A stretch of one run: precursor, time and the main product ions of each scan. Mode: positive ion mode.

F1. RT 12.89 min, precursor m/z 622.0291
184.073 38
228.910 13
246.923 7
311.952 9
313.278 7
367.266 7
540.002 8
619.398 7
620.411 11
622.030 100

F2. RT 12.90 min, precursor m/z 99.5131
79.002 16
88.003 8
89.005 17
97.011 100
98.001 4

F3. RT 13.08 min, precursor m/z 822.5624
86.098 7
125.000 7
146.982 7
184.074 100
185.078 7
639.495 32
640.502 12
641.507 6
763.484 7
822.559 32

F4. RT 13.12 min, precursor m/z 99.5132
80.001 14
83.995 4
85.968 3
88.005 54
88.965 5
89.003 30
97.011 100
98.006 36

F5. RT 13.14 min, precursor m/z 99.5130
79.001 6
83.998 6
84.997 7
88.005 79
89.005 32
93.001 6
94.007 7
97.009 100
98.007 29

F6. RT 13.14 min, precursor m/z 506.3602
86.098 17
119.950 17
153.090 15
184.072 24
189.003 16
204.137 19
256.259 20
258.142 15
447.280 28
506.355 100

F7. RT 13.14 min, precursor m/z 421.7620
86.097 34
125.001 50
163.015 42
184.074 80
185.010 28
335.151 30
337.167 100
338.170 36
339.167 32
421.762 28

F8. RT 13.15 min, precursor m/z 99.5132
76.933 3
79.001 17
84.000 5
84.948 4
88.006 79
89.004 17
90.002 4
93.004 14
97.010 100
98.009 25

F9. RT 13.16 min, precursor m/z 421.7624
86.098 21
125.001 23
163.016 33
170.998 17
184.075 67
189.006 19
337.169 100
338.173 20
339.166 19
421.763 31

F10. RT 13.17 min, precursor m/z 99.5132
79.000 15
80.974 2
84.995 3
86.944 2
88.005 73
89.003 37
90.000 3
97.011 100
97.094 2
98.008 22

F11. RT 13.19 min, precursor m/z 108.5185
76.932 16
87.008 26
88.005 56
97.011 100
98.001 19
98.015 80
98.969 6
99.011 32
102.960 18
107.017 17

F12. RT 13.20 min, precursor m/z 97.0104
76.005 16
79.054 12
88.006 66
97.010 100

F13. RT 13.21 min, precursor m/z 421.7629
86.098 32
125.001 17
163.015 27
170.997 14
184.074 45
185.009 15
189.007 28
337.168 100
339.162 18
421.763 17

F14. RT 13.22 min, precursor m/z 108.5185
78.998 10
83.997 13
88.007 68
89.043 13
94.014 23
95.012 13
97.011 100
98.014 100
99.851 7
106.014 9

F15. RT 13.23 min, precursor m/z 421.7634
86.098 37
125.000 26
163.015 22
184.075 65
189.006 19
225.044 20
337.168 100
338.173 13
339.163 32
421.764 24

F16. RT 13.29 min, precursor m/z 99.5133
79.000 15
79.998 4
83.998 3
84.995 2
88.005 54
89.003 14
93.001 2
97.011 100
98.008 27

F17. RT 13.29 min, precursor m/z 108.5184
87.005 13
88.005 51
94.979 9
96.053 9
97.012 100
98.015 38
100.015 17
106.014 37

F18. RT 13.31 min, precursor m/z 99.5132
79.000 18
79.999 2
83.997 5
88.005 62
89.003 22
93.003 3
94.000 2
97.011 100
98.008 44

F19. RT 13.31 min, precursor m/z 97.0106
78.998 23
79.996 8
84.946 5
88.007 50
97.011 100

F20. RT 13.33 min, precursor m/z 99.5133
79.000 19
79.998 3
83.996 2
88.005 60
88.039 1
89.003 22
93.002 1
97.011 100
98.007 39

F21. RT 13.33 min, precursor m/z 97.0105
79.000 18
83.997 10
86.997 5
88.005 29
94.015 7
97.011 100

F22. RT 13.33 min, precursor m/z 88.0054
78.001 65
79.002 40
83.929 32
84.002 69
85.009 75
86.003 49
88.006 100

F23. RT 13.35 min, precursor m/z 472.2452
81.072 50
174.994 43
175.150 39
184.073 58
230.938 35
241.043 34
267.266 55
269.220 38
316.956 56
341.305 100

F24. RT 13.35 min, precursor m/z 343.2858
125.001 26
163.075 8
184.075 100
211.094 8
224.239 10
240.250 8
255.084 8
264.269 69
281.896 8
341.172 8

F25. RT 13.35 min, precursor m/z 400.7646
125.000 18
184.073 100
294.158 28
295.161 14
371.244 26
372.247 12
379.752 15
380.249 29
389.254 55
390.256 16

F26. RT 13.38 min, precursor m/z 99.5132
78.000 7
80.001 4
86.934 3
87.005 49
88.006 48
88.028 6
89.005 16
96.011 44
97.011 100
98.009 19

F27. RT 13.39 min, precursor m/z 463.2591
91.054 22
95.090 22
136.932 81
154.941 48
172.951 20
298.989 29
316.994 100
335.005 46
341.308 30
353.014 27

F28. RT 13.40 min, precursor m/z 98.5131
77.999 26
79.000 16
82.999 8
87.005 100
88.006 27
88.022 4
89.007 4
93.003 7
96.010 54
97.011 49

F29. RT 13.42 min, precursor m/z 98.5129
78.001 23
83.999 3
86.018 3
87.005 100
88.007 8
88.022 6
89.002 3
90.949 2
96.011 82
97.011 45

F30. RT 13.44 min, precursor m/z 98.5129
78.000 7
78.999 4
82.996 9
87.005 78
88.005 32
88.025 16
90.992 7
96.010 100
96.060 4
97.010 43

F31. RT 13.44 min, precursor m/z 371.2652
81.072 8
129.058 11
162.947 13
180.958 17
191.099 7
198.965 8
264.269 13
271.169 8
362.261 13
371.266 100

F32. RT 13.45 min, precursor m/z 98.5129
78.000 4
79.000 11
82.998 9
86.008 7
87.006 100
88.007 10
89.004 4
95.014 5
96.010 84
97.011 34

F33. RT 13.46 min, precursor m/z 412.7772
86.097 13
162.948 12
264.269 12
319.193 21
337.205 100
338.214 11
345.208 15
371.266 43
371.767 32
380.270 31

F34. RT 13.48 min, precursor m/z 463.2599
104.107 47
118.921 58
136.932 34
175.110 38
238.961 34
280.972 41
298.987 47
316.992 100
335.003 87
343.198 32

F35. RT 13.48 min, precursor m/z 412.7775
86.096 28
163.017 21
180.958 20
337.205 100
338.206 24
371.265 86
371.766 48
380.271 60
380.772 31
412.780 26

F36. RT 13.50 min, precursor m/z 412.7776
264.267 16
319.195 24
337.205 100
338.209 21
345.210 15
371.265 53
371.765 17
372.269 21
380.271 16
380.772 18

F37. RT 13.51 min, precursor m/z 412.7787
86.098 18
163.016 15
184.076 22
319.194 32
337.209 100
345.209 21
371.263 45
371.767 30
380.269 30
380.775 19

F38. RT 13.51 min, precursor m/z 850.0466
212.919 6
227.928 5
232.927 6
243.945 8
427.324 6
675.970 8
695.983 5
808.000 100
809.007 17
850.041 14

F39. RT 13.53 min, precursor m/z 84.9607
84.961 100

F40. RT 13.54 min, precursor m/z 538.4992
86.097 11
229.921 9
245.937 9
468.900 10
498.489 34
498.981 14
507.500 100
508.000 12
510.008 12
518.994 10

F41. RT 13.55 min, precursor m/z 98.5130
78.000 11
82.997 5
86.005 2
87.005 100
87.117 2
88.004 7
88.023 1
89.938 3
96.010 82
97.010 13

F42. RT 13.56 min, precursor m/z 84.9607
82.515 10
84.961 100

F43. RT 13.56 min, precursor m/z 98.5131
78.000 11
82.996 4
85.950 2
86.008 2
87.005 100
88.006 8
88.023 11
95.013 2
96.010 68
97.010 10

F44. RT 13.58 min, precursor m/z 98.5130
78.000 12
82.997 3
86.009 3
86.979 1
87.005 100
88.004 2
88.022 1
95.011 1
96.010 91
97.011 6

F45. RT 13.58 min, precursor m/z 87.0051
84.517 41
87.005 100

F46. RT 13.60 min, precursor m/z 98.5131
78.000 18
79.000 2
82.997 8
86.007 3
87.005 100
88.005 6
94.005 1
95.010 2
96.010 76
97.010 5

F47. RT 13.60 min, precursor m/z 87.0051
77.003 31
81.942 26
87.006 100

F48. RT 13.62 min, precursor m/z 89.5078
78.000 21
82.998 3
86.007 3
87.005 100
88.006 1

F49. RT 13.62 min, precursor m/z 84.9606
84.505 10
84.961 100
84.985 4

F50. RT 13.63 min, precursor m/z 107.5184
77.001 10
82.000 8
86.007 100
87.005 40
88.937 6
93.022 25
95.012 36
96.011 30
97.952 17
98.015 7

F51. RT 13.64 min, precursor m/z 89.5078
78.000 18
82.998 5
86.007 2
87.005 100
88.006 2

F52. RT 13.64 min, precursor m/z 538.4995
135.116 14
188.097 16
239.060 18
266.924 17
282.888 15
333.776 16
489.818 14
498.491 91
507.496 100
507.992 29

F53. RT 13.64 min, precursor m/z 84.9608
84.961 100

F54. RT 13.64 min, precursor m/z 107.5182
78.000 11
82.000 8
85.962 6
86.008 100
87.005 46
93.023 10
95.013 73
96.010 35
97.953 6
98.014 6

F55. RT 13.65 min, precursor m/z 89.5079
78.000 20
82.997 5
86.008 3
87.005 100
88.006 2

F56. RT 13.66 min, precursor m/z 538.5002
128.898 12
215.790 14
250.917 11
340.318 15
444.994 15
468.114 11
498.497 79
507.493 100
507.996 16
510.006 18

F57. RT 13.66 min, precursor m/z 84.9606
84.961 100

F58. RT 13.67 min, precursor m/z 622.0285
245.937 4
269.935 3
287.951 2
289.945 3
290.926 3
351.962 3
393.971 3
477.990 4
540.005 10
622.029 100

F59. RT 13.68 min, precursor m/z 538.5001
245.935 19
282.884 19
318.797 19
448.737 18
493.124 19
498.491 100
507.496 74
507.998 30
516.514 18
519.000 26

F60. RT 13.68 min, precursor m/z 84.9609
78.995 5
84.961 100

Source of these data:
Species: Mus musculus
Mass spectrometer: maXis 4G
Preparation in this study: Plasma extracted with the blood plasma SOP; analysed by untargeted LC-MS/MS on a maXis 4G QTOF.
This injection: group: germ-free mouse
Title: Nobel twin study blood plasma
Accession: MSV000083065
